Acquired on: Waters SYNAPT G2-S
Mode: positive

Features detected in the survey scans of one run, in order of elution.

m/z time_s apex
746.572 816 4.6e2
519.410 816 4.0e2
161.062 818 8.7e3
133.067 818 2.3e3
805.580 818 7.3e2
367.341 818 6.0e2
869.550 818 5.2e2
613.364 818 4.1e2
946.635 820 2.0e3
885.555 820 8.6e2
870.567 820 7.4e2
815.576 820 7.0e2
371.332 820 6.8e2
430.394 820 6.7e2
810.537 820 6.4e2
591.501 820 6.1e2
658.517 820 5.6e2
507.409 820 5.0e2
832.593 820 4.1e2
628.583 822 1.4e3
614.491 822 8.5e2
363.317 822 6.1e2
697.590 822 4.2e2
628.935 822 4.1e2
746.510 824 7.5e2
628.774 824 6.6e2
341.101 824 6.0e2
531.414 824 5.2e2
495.404 824 4.8e2
870.612 824 4.6e2
761.597 824 4.0e2
883.540 828 1.4e3
807.591 828 9.8e2
963.811 828 7.1e2
203.182 828 6.0e2
526.438 828 5.6e2
928.741 828 5.4e2
629.613 828 5.4e2
785.489 828 5.2e2
287.241 828 4.6e2
